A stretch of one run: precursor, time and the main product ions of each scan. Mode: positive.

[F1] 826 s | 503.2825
503.2814/100.0%;501.3306/29.5%;80.9468/9.6%;216.9214/7.1%;457.2731/7.1%;206.8938/6.4%;297.2026/6.4%;501.2413/6.4%;139.0717/6.0%;148.9818/6.0%;252.8872/6.0%;458.2822/5.8%;140.9051/5.3%;226.9132/5.3%;310.8366/5.3%;332.9816/5.3%;242.8528/5.1%;208.9624/4.9%;173.0763/4.5%;264.8488/4.3%;278.8177/4.3%;334.9392/4.3%;461.9888/4.3%;158.9599/4.1%;208.8856/3.9%;432.3350/3.9%;500.9997/3.9%;270.9758/3.8%

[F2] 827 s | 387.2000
387.1954/100.0%;385.2565/43.5%;216.9231/18.1%;341.1937/13.4%;385.2050/13.2%;80.9432/12.0%;90.9752/8.8%;339.2189/8.8%;218.9215/7.4%;162.9931/6.9%;317.0201/6.5%;158.9648/6.1%;137.1319/5.9%;154.9875/5.7%;185.2382/5.7%;272.9273/5.0%;338.0066/5.0%;147.0072/4.8%;184.8826/4.4%;288.8156/4.4%;339.3483/3.8%;82.9451/3.6%;329.1585/3.6%;133.9731/3.4%;250.9104/3.2%;272.9713/3.1%;367.1663/3.1%;289.1005/2.7%

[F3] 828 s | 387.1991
387.2001/100.0%;385.2592/31.1%;341.1943/13.1%;90.9761/12.1%;341.1680/8.1%;80.9466/7.5%;218.9171/7.5%;216.9195/7.3%;254.8276/6.7%;82.9446/5.7%;138.8669/5.4%;175.0650/4.9%;371.2775/4.8%;132.9879/4.6%;343.8711/4.1%;107.9686/3.8%;363.0246/3.8%;94.0688/3.7%;190.9006/3.7%;342.2132/3.7%;220.8472/3.5%;262.9144/3.3%;218.8733/3.2%;218.8942/3.2%;344.9382/3.2%;184.8853/3.0%;345.2068/2.9%;382.7744/2.9%

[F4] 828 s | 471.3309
471.3281/100.0%;400.9876/7.7%;270.9759/7.5%;469.3337/6.9%;216.9279/6.4%;226.9519/6.2%;355.2134/6.2%;80.9454/5.8%;146.9162/5.8%;216.8906/5.6%;343.0059/5.4%;158.9613/5.3%;243.0215/5.1%;343.2188/5.1%;82.9443/4.9%;241.1068/4.9%;287.1738/4.7%;293.0469/4.5%;468.1632/4.5%;360.2900/4.3%;400.8371/4.3%;425.2649/4.3%;219.0158/4.1%;271.0132/4.1%;348.8091/4.1%;358.1982/4.1%;138.9049/3.9%;186.9942/3.9%

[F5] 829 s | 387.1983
387.2001/100.0%;385.2555/44.6%;216.9164/19.1%;80.9469/16.3%;218.9221/9.0%;341.1954/9.0%;135.0004/8.4%;349.2779/7.0%;318.9928/6.2%;321.1489/5.9%;385.2073/5.7%;237.0972/5.3%;109.0272/4.2%;304.9537/4.2%;237.0763/4.0%;82.9419/3.9%;87.0407/3.7%;258.8838/3.7%;344.7608/3.3%;220.8535/2.9%;258.9339/2.9%;341.9297/2.9%;208.8893/2.2%;264.8515/2.0%

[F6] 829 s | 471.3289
471.3321/100.0%;138.9031/8.6%;135.0039/7.8%;226.9508/7.6%;264.9914/7.3%;216.9233/7.0%;469.3073/5.6%;218.7563/5.5%;469.2877/5.5%;352.8983/5.3%;222.9848/5.0%;107.9699/4.7%;306.9932/4.7%;341.0033/4.6%;358.9901/4.4%;345.2000/4.3%;332.8110/4.1%;373.1055/4.1%;186.9986/4.0%;400.8209/4.0%;241.1189/3.8%;249.1079/3.8%;350.9543/3.8%;98.9170/3.7%;158.9652/3.7%;188.9508/3.7%;190.9256/3.7%;404.9136/3.7%

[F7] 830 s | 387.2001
387.1971/100.0%;385.2603/28.0%;216.9257/6.8%;135.0005/5.1%;218.9150/4.9%;148.9072/4.8%;345.0027/4.8%;226.9554/4.5%;82.9421/4.4%;126.8510/4.4%;341.2049/4.4%;80.9493/4.2%;370.3902/3.9%;264.9645/3.8%;360.0210/3.8%;292.1213/3.7%;185.8963/3.2%;342.7795/3.2%;178.1650/3.1%;320.8541/2.9%;339.3376/2.8%;348.1237/2.7%;268.9963/2.6%;320.9718/2.6%;339.2531/2.6%;184.8879/2.4%;250.9767/2.4%;385.1899/2.3%

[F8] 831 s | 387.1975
387.1991/100.0%;385.2552/23.3%;216.9220/18.6%;80.9449/18.2%;385.2823/16.6%;135.0043/10.5%;90.9760/10.0%;341.1938/7.0%;121.1082/6.0%;218.9133/5.8%;149.9243/5.7%;305.9392/5.5%;324.0793/5.4%;341.1747/5.1%;118.9695/5.0%;150.9301/4.0%;146.9133/3.7%;190.9034/3.7%;190.1640/3.6%;329.1642/3.6%;261.1435/3.4%;270.9762/3.4%;82.9410/3.3%;192.9227/3.3%;327.0126/3.3%;338.2960/3.0%;250.8959/2.8%;290.8675/2.8%

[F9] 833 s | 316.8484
80.9474/100.0%;190.9047/37.0%;90.9769/32.4%;149.9343/15.7%;315.1759/14.8%;82.9452/14.4%;158.9634/13.9%;192.1688/13.4%;120.9837/12.5%;138.9010/11.6%;255.8515/11.1%;259.0541/11.1%;89.0573/10.2%;232.9362/9.7%;115.9635/9.3%;137.1305/9.3%;184.8811/9.3%;135.0112/8.8%;237.8544/8.8%;260.9659/8.8%;297.2875/7.4%;315.1414/7.4%;298.1278/5.6%;315.0918/5.1%

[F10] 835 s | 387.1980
387.1979/100.0%;385.2599/31.4%;90.9761/13.4%;82.9420/11.6%;216.9274/8.2%;352.4006/7.0%;158.9838/6.2%;260.9295/5.9%;80.9471/5.3%;162.9749/5.3%;218.9215/5.3%;374.7366/5.0%;192.9030/4.5%;185.8919/4.3%;233.1893/4.3%;97.0603/3.7%;249.1760/3.6%;258.8255/3.6%;341.1763/3.6%;316.2182/3.2%;197.0070/3.0%;342.7651/3.0%;384.2605/2.9%;384.8646/2.9%;214.9802/2.7%;106.9463/2.5%;305.1725/2.5%;385.0402/2.5%

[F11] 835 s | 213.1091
213.1087/100.0%;130.0849/45.0%;170.1925/8.3%

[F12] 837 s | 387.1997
387.1984/100.0%;385.2562/68.4%;177.0478/15.2%;218.9203/14.4%;283.1562/14.1%;216.9176/12.9%;341.1971/11.1%;121.1026/9.5%;226.8994/7.5%;175.0329/7.2%;344.9996/6.7%;320.8541/6.4%;185.8856/6.2%;328.8074/6.2%;316.9739/5.9%;197.0820/5.7%;90.9751/5.4%;286.9598/5.4%;342.1823/5.4%;269.0165/5.1%;216.0972/4.4%;385.1920/4.4%;82.9439/3.9%;134.0174/3.9%;321.8683/3.3%;122.8728/3.1%;345.2466/3.1%

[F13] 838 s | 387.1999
387.1998/100.0%;385.2521/39.5%;216.9263/19.2%;218.9187/18.7%;341.1963/15.7%;80.9454/7.1%;385.2944/6.0%;285.8142/5.2%;346.9402/5.2%;295.1879/4.6%;82.9449/4.3%;133.9836/3.9%;270.9843/3.9%;158.9631/3.6%;258.9283/3.6%;385.1264/3.6%;330.9724/3.5%;356.9309/3.5%;239.0693/3.0%;135.0002/2.8%;258.9562/2.8%;339.2157/2.8%;210.9904/2.7%;385.3857/2.7%;144.9881/2.5%;284.1543/2.5%;317.0614/2.4%;217.9234/2.2%

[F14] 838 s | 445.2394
445.2367/100.0%;443.3317/15.0%;216.9245/11.9%;90.9755/10.3%;399.2370/8.6%;443.2926/5.9%;318.9471/4.9%;378.0081/4.9%;341.1911/4.4%;407.0901/4.4%;179.0304/3.8%;229.0795/3.8%;348.8673/3.8%;148.9327/3.7%;275.8782/3.7%;303.1561/3.7%;314.9924/3.3%;404.9799/3.3%;199.0092/3.1%;237.1457/3.1%;253.0113/3.1%;276.8749/3.1%;299.1463/3.1%;384.2743/3.1%;388.1863/3.1%;400.2355/3.1%;360.9820/3.0%;383.9774/3.0%

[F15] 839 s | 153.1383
153.1373/100.0%;135.0596/6.2%;112.0973/5.4%;135.9238/2.6%

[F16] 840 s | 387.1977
387.1996/100.0%;385.2566/65.8%;216.9209/14.7%;82.9460/13.9%;281.9536/8.1%;80.9473/7.5%;341.1951/7.5%;216.9434/6.0%;90.9769/5.6%;321.9761/5.6%;258.9437/5.4%;270.9244/5.4%;158.0261/5.2%;184.9779/5.2%;250.8164/5.2%;164.9562/4.8%;250.9183/4.6%;218.8917/4.3%;317.0155/4.3%;330.9339/4.3%;341.1543/4.3%;220.9613/4.1%;168.0687/3.7%;316.8276/3.7%;328.1321/3.7%;135.0060/3.5%;218.9139/3.3%;283.1469/3.1%

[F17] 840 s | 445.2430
445.2396/100.0%;443.3006/32.7%;399.2360/26.3%;90.9751/22.7%;208.8871/18.0%;216.9269/17.0%;342.7728/17.0%;80.9465/15.7%;443.2623/15.7%;319.0004/13.0%;403.7416/13.0%;396.8980/11.7%;158.0213/10.7%;310.8783/10.3%;387.1798/9.3%;374.1946/9.0%;226.9535/8.7%;106.9521/8.3%;241.1534/8.3%;442.3511/8.3%;175.0314/8.0%;373.3083/8.0%;257.0779/7.7%;256.9655/7.3%;306.9065/7.0%;322.9644/7.0%;318.9065/6.7%;238.9040/6.3%

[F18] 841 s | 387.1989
387.1992/100.0%;385.2567/43.9%;90.9755/14.6%;385.3008/13.6%;135.0037/9.3%;216.9240/7.7%;214.9570/7.3%;384.8523/5.5%;384.9631/5.2%;139.9825/4.3%;319.2241/4.3%;341.2125/4.3%;157.0584/3.9%;260.9512/3.9%;252.8777/3.8%;349.2782/3.8%;331.1759/3.6%;352.8761/3.6%;80.9389/3.4%;148.9346/3.4%;149.8512/3.4%;218.9058/3.4%;317.0040/3.4%;346.1922/3.4%;371.2280/3.4%;82.9416/3.2%;302.9600/3.2%;344.9976/3.2%

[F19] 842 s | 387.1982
387.1992/100.0%;385.2567/54.3%;341.1895/14.3%;163.0012/14.0%;357.1776/6.4%;80.9444/5.9%;95.0893/4.7%;148.9389/4.7%;260.9425/4.7%;198.0865/4.0%;360.0150/4.0%;122.9877/3.8%;188.0720/3.8%;216.9234/3.8%;250.8704/3.8%;318.8982/3.8%;345.1961/3.8%;234.9194/3.6%;242.8505/3.6%;148.9895/3.4%;299.1455/3.4%;385.1718/3.4%;134.9974/3.3%;255.0245/3.3%;90.9751/3.1%;133.9724/3.1%;295.9647/2.9%;344.9911/2.9%

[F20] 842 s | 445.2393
445.2427/100.0%;399.2367/17.3%;443.3029/16.8%;216.9246/15.8%;206.8929/11.5%;208.8880/11.5%;158.9682/8.6%;107.9704/7.3%;128.9549/6.4%;308.9926/5.6%;304.9865/5.1%;306.8665/5.1%;400.2422/5.1%;148.9325/4.9%;262.9120/4.6%;318.9860/4.4%;332.8455/4.4%;443.1755/4.4%;122.9365/4.2%;218.9200/4.2%;275.9201/4.2%;284.9520/4.2%;301.9843/4.0%;324.9517/4.0%;400.7407/4.0%;382.9736/3.8%;80.9466/3.6%;250.1645/3.6%

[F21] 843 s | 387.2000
387.1975/100.0%;385.2545/65.7%;80.9470/22.5%;216.9244/17.6%;90.9760/15.7%;218.9123/13.9%;342.1990/10.9%;341.1835/9.6%;108.9866/6.6%;82.9475/5.8%;206.9915/5.2%;332.9938/4.9%;147.0029/4.5%;283.9925/4.3%;190.8995/4.1%;219.2144/3.7%;257.0038/3.7%;260.9473/3.7%;317.2075/3.7%;319.1916/3.7%;120.9418/3.6%;226.9579/3.6%;348.9800/3.6%;319.2189/3.4%;343.9829/3.4%;135.0031/3.2%;184.9756/3.2%;385.0133/3.2%

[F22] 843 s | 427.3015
427.3014/100.0%;90.9763/14.6%;226.9594/10.0%;360.0169/7.8%;329.4010/5.6%;425.2808/5.4%;139.9866/4.8%;91.0479/4.6%;196.9897/4.6%;309.9780/4.6%;319.0051/4.6%;425.3506/4.6%;82.9367/4.4%;246.8727/4.4%;265.1487/4.4%;395.0804/4.4%;135.0015/4.2%;196.8678/4.2%;172.0048/3.9%;218.9118/3.9%;380.8453/3.9%;162.9781/3.7%;188.9611/3.7%;261.9255/3.7%;357.1974/3.7%;388.0220/3.7%;369.1555/3.6%;378.8282/3.6%

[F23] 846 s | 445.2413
445.2399/100.0%;80.9463/19.3%;216.9263/11.4%;90.9782/10.1%;443.3263/9.4%;158.9666/7.6%;399.2465/7.5%;206.8935/4.5%;144.0099/4.2%;277.9934/4.2%;291.8667/4.2%;316.8566/4.1%;329.0070/4.1%;403.3976/4.1%;412.9702/4.1%;190.9725/3.9%;278.8315/3.9%;311.9081/3.9%;132.9886/3.7%;306.9738/3.7%;82.9427/3.6%;389.0412/3.6%;316.0588/3.4%;442.9708/3.2%;107.9697/3.1%;218.9122/3.1%;342.7751/3.1%;246.0982/2.8%

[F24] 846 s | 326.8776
90.9763/100.0%;158.9627/55.9%;228.8966/12.4%;279.9019/11.4%;215.8871/9.5%;244.9810/8.9%;208.9020/8.6%;80.9470/8.3%;108.9895/8.3%;190.9073/8.3%;289.0768/7.3%;104.9856/7.0%;122.9803/6.7%;262.8948/6.0%;311.7402/6.0%;132.9828/5.4%;280.8774/5.4%;216.9242/4.8%;283.1516/4.1%;311.3484/4.1%;279.9806/3.8%

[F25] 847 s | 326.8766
158.9609/100.0%;90.9769/79.5%;261.8980/41.9%;257.1112/30.8%;260.9445/29.1%;80.9483/25.6%;262.8968/25.6%;281.9012/24.8%;280.9018/23.9%;286.8982/22.2%;284.9081/21.4%;235.8947/19.7%;280.0782/19.7%;116.9730/18.8%;159.9650/18.8%;187.0571/18.8%;284.8102/18.8%;325.2635/17.1%;132.9806/15.4%;228.1194/15.4%;233.9017/15.4%;246.8656/14.5%;165.1120/13.7%;243.1279/13.7%;325.1663/13.7%;325.0674/12.8%;258.8856/12.0%;304.9782/11.1%

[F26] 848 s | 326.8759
158.9627/100.0%;90.9768/81.7%;261.8949/20.8%;325.2645/18.8%;279.9078/18.3%;159.9698/15.8%;242.2820/15.8%;286.9706/14.2%;135.0045/12.9%;325.2325/12.1%;209.9126/11.7%;212.8793/11.2%;162.0076/10.8%;263.8884/10.4%;325.0200/10.4%;215.8926/10.0%;251.9023/10.0%;309.1803/10.0%;198.8629/9.6%;189.0511/9.2%;220.8654/8.8%;162.9216/8.3%;191.9018/8.3%;75.0529/7.9%;190.9673/7.9%;285.8659/7.9%;153.0483/7.5%;281.9037/7.1%

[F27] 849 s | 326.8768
90.9755/100.0%;158.9653/69.9%;127.8837/30.1%;262.9021/26.3%;324.9912/24.1%;256.7515/22.6%;191.8999/21.1%;233.9010/21.1%;286.9080/20.3%;120.9800/19.5%;160.0342/19.5%;181.0471/18.0%;190.9047/18.0%;190.9661/18.0%;210.8802/18.0%;230.8777/18.0%;230.8616/16.5%;243.8824/16.5%;82.9439/15.0%;251.9004/15.0%;271.9825/15.0%;280.9106/15.0%;284.1403/15.0%;325.1959/15.0%;164.9034/14.3%;325.2659/14.3%;216.9265/13.5%;286.3152/13.5%

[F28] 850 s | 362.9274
226.9521/100.0%;361.1435/57.3%;90.9752/40.9%;361.2372/17.7%;158.9673/17.3%;80.9468/16.4%;225.0854/16.4%;196.8633/14.1%;170.0454/11.8%;316.9515/10.9%;134.9978/9.1%;208.8920/9.1%;175.0347/8.6%;137.0562/8.2%;184.9762/8.2%;82.9438/7.3%;241.0883/5.5%;279.9096/5.0%;296.8679/5.0%

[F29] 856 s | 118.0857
118.0857/100.0%;116.9703/18.6%;117.0679/12.9%

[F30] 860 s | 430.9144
429.2868/100.0%;226.9498/36.1%;428.3095/30.1%;158.9634/22.3%;90.9775/21.3%;349.9103/10.3%;385.0313/10.0%;91.9792/9.7%;429.1809/9.7%;309.2865/9.1%;294.9430/8.1%;80.9405/6.9%;298.9442/6.9%;428.3420/6.9%;311.9451/6.6%;428.2183/6.6%;162.9952/6.3%;312.0330/6.3%;333.9332/6.3%;382.8084/6.3%;196.9709/6.0%;135.0047/5.6%;162.9101/5.6%;208.9471/5.6%;243.9387/5.6%;372.7249/5.6%;236.8970/5.3%;382.7383/5.3%

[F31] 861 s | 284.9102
216.9219/100.0%;283.1536/41.2%;90.9772/40.5%;242.2801/34.4%;261.8957/24.4%;226.9539/21.8%;218.8760/12.2%;241.2692/11.5%;192.8767/10.7%;281.9168/10.3%;256.2606/9.9%;283.2813/9.5%;82.9501/9.2%;279.9061/8.0%;200.8743/7.6%;218.9142/7.6%;216.8712/7.3%;80.9461/6.5%;116.9743/6.5%;239.0985/6.1%;282.9401/6.1%;210.9285/5.7%;198.8598/4.2%

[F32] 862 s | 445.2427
445.2375/100.0%;399.2392/20.7%;80.9468/9.4%;443.2942/9.4%;216.9220/9.2%;443.3289/8.8%;274.8998/7.8%;343.7908/6.3%;247.9218/6.1%;205.1089/5.5%;310.8375/5.5%;140.9019/5.4%;226.9518/5.2%;353.2275/5.2%;310.9284/5.0%;319.0912/5.0%;398.8967/5.0%;206.8985/4.8%;309.1626/4.8%;316.8866/4.8%;218.9240/4.6%;270.9816/4.6%;150.9318/4.4%;140.9736/4.2%;174.9962/4.2%;401.9918/4.2%;443.2378/4.2%;99.0806/4.0%

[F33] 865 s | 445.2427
445.2404/100.0%;216.9231/30.1%;443.2838/16.3%;226.9503/8.5%;399.2340/8.5%;80.9465/8.2%;134.9987/7.3%;82.9460/7.1%;276.9790/7.1%;308.8763/6.9%;190.9440/6.2%;274.9857/6.0%;241.0959/5.8%;316.8523/5.8%;421.1224/5.8%;122.9802/5.6%;276.8011/5.6%;197.2300/5.1%;402.8615/5.1%;245.0939/4.9%;250.8786/4.9%;364.9800/4.9%;443.2446/4.9%;218.9194/4.7%;375.0521/4.7%;90.9764/4.5%;210.8874/4.5%;327.1671/4.5%

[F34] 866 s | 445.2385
445.2417/100.0%;80.9468/17.6%;216.9204/13.3%;184.8914/9.0%;208.8871/8.1%;206.8928/7.9%;162.9797/7.0%;177.1171/7.0%;399.1059/7.0%;404.9843/6.3%;172.9805/6.1%;341.1846/6.1%;443.2879/6.1%;294.9314/5.6%;158.9617/5.4%;443.3344/5.4%;261.1315/5.0%;106.9667/4.7%;229.0883/4.7%;134.0238/4.5%;161.0176/4.5%;213.9794/4.5%;90.9761/4.1%;210.9715/4.1%;357.1902/4.1%;238.9002/3.8%;361.0796/3.8%;396.9584/3.8%

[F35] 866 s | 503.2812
503.2775/100.0%;501.3352/23.8%;457.2793/13.7%;216.9259/10.3%;184.9790/9.0%;218.9206/6.5%;226.9297/6.3%;233.0331/6.1%;341.1965/6.1%;321.1502/5.6%;332.9422/5.6%;444.3743/5.4%;286.9936/5.2%;336.8723/5.2%;411.2450/5.2%;206.8883/4.9%;304.9761/4.9%;321.8698/4.9%;460.9677/4.9%;242.8457/4.5%;301.0094/4.5%;364.8954/4.5%;434.9454/4.5%;436.9434/4.5%;437.0779/4.5%;424.9818/4.3%;264.8582/4.0%;266.9160/4.0%

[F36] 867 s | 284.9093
216.9237/100.0%;80.9476/62.9%;283.1540/39.2%;243.2871/35.0%;218.9232/22.8%;242.2916/17.7%;90.9765/14.8%;235.8950/14.8%;116.1068/13.1%;192.8574/13.1%;266.2426/13.1%;106.0828/12.7%;127.0740/12.7%;244.8869/11.0%;283.3142/10.5%;260.9026/10.1%;268.9667/10.1%;159.0346/8.9%;283.2238/8.4%;167.9157/8.0%;242.2498/8.0%;206.9989/5.9%;210.8778/5.1%

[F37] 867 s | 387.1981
387.1995/100.0%;385.2555/43.1%;341.1972/18.7%;216.9225/16.9%;82.9462/11.2%;80.9483/10.7%;90.9705/9.0%;298.9278/7.1%;328.1586/6.9%;283.1357/5.8%;384.0299/5.6%;317.0735/5.2%;135.0004/5.1%;348.9789/5.1%;178.1665/4.9%;218.9112/4.9%;240.9018/4.7%;344.9813/4.7%;217.9386/4.5%;249.9761/4.1%;340.7537/4.1%;341.9240/3.9%;148.9792/3.7%;322.9664/3.7%;118.9759/3.6%;265.9044/3.6%;148.9374/3.4%;346.9937/3.4%

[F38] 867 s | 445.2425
445.2377/100.0%;80.9474/20.4%;443.2883/15.2%;443.3295/11.6%;399.2315/10.6%;90.9750/7.3%;216.9164/7.3%;157.9208/6.8%;360.9686/6.4%;206.8882/5.7%;218.9198/5.4%;221.2312/5.0%;226.1124/5.0%;82.9423/4.5%;338.8619/4.5%;184.8844/4.3%;354.2456/4.3%;380.9999/4.3%;390.9650/4.3%;106.9495/4.1%;397.0244/4.1%;166.0413/3.9%;226.9530/3.9%;400.2617/3.9%;190.8971/3.8%;342.1959/3.6%;209.9009/3.4%;362.9596/3.2%

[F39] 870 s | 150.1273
150.1264/100.0%;80.9470/25.2%;135.1035/11.3%;104.9947/6.1%;133.9287/6.1%;82.9455/5.2%;133.0754/4.7%;109.0753/3.5%

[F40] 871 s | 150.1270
150.1263/100.0%;82.9447/13.3%;80.9481/12.6%;91.0520/7.6%;91.0040/5.2%;133.0704/5.2%;134.0986/5.2%

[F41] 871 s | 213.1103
213.1089/100.0%;130.0882/75.1%;172.9801/12.4%;130.0629/9.0%

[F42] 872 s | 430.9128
226.9510/100.0%;429.2791/47.1%;158.9629/19.9%;82.9413/17.2%;428.3076/13.8%;184.8869/12.1%;143.0151/10.8%;361.1596/10.8%;248.9968/9.4%;324.9158/9.1%;80.9508/8.4%;321.0504/8.1%;291.3567/7.7%;160.0323/7.4%;395.3092/7.4%;294.9415/7.1%;175.0121/6.7%;312.8337/6.7%;90.9808/6.4%;226.8818/6.4%;276.9532/5.4%;360.7762/5.4%;196.8630/4.4%;162.9911/3.7%;348.9784/3.7%

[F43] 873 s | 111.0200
97.0117/100.0%;109.0196/97.4%;107.0094/81.6%;88.0054/73.7%;100.9573/68.5%;100.0134/60.5%;102.9548/36.9%

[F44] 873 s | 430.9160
226.9507/100.0%;429.2846/45.5%;428.3067/26.8%;158.9610/15.4%;264.8482/13.6%;294.9366/13.0%;362.9246/11.7%;234.9824/8.2%;429.3259/8.2%;226.9120/7.6%;222.9791/7.1%;195.0152/6.9%;365.2845/6.9%;90.9751/6.7%;376.9281/6.5%;328.1576/5.8%;135.0061/5.4%;234.9424/5.4%;428.2393/5.4%;184.8954/5.2%;429.3959/5.2%;233.1918/5.0%;365.7945/4.8%;198.8607/4.5%;209.1275/4.5%;362.7552/4.5%;176.0668/4.3%;256.8790/4.3%

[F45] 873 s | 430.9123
226.9518/100.0%;429.2878/39.0%;158.9624/22.0%;90.9763/16.7%;428.2980/7.4%;294.9404/7.3%;277.1400/5.8%;429.2258/5.8%;184.8872/4.9%;384.3112/4.7%;429.3791/4.5%;82.9287/4.4%;159.9656/4.4%;429.1827/4.4%;417.2709/4.2%;80.9472/4.0%;210.9098/4.0%;371.2533/4.0%;302.9477/3.8%;362.9305/3.8%;228.9536/3.6%;300.8043/3.6%;192.8405/3.3%;202.8952/3.3%;327.0523/3.3%;274.8799/3.1%;428.3763/3.1%;228.9208/2.9%

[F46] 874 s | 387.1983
387.1973/100.0%;385.2662/70.1%;385.3016/42.5%;80.9466/32.1%;216.9272/31.7%;218.9212/24.4%;385.2208/20.4%;184.8901/17.7%;271.9467/16.7%;341.1956/15.8%;213.0897/14.9%;177.1279/14.5%;192.0127/12.2%;252.9740/11.3%;82.9454/10.4%;156.9920/10.4%;270.9732/10.0%;135.0028/9.5%;216.8874/9.5%;261.0073/9.5%;273.1343/9.5%;302.8072/9.5%;263.8505/8.6%;369.3587/8.1%;270.8901/7.7%;357.1913/7.2%;264.0159/6.3%;300.8826/6.3%

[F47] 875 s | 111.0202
82.9377/100.0%

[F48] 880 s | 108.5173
98.0117/100.0%;97.0094/77.4%;106.0141/66.2%;105.0156/60.6%;88.0054/36.6%;79.9418/31.0%;87.0040/29.6%;101.0588/26.8%;88.9447/15.5%

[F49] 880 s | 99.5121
97.0090/100.0%;88.0050/32.9%;98.0086/8.6%;89.0038/8.2%;78.9995/6.3%;97.9937/3.7%;87.9378/3.6%;81.9934/3.0%;87.0030/3.0%;96.9831/3.0%;89.9498/2.8%;96.0077/2.6%;92.9464/2.3%;85.9388/2.1%

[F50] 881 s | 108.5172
98.0123/100.0%;87.0037/58.9%;96.0090/51.7%;97.0088/34.2%;88.0032/21.9%;86.0071/20.2%;106.0133/19.0%;95.0122/17.5%;105.0156/12.1%;100.0134/11.1%;91.1213/10.1%;99.9469/9.9%;88.8791/8.4%;97.9752/7.6%;97.9472/6.4%;74.9993/5.9%;102.0083/5.9%;89.0095/5.2%

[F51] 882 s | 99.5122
97.0089/100.0%;96.0092/41.8%;87.0038/21.1%;88.0040/19.4%;98.0067/11.7%;89.0023/8.5%;78.9989/7.3%;91.0061/4.9%;74.9376/3.8%;86.9869/2.9%;87.0613/2.9%;79.0199/2.6%;77.9983/2.4%

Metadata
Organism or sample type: Mus musculus
Instrument: Bruker impact HD (Q-TOF)
Preparation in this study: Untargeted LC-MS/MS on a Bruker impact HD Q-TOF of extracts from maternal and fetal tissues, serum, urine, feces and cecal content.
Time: embryonic day 17.5
Title: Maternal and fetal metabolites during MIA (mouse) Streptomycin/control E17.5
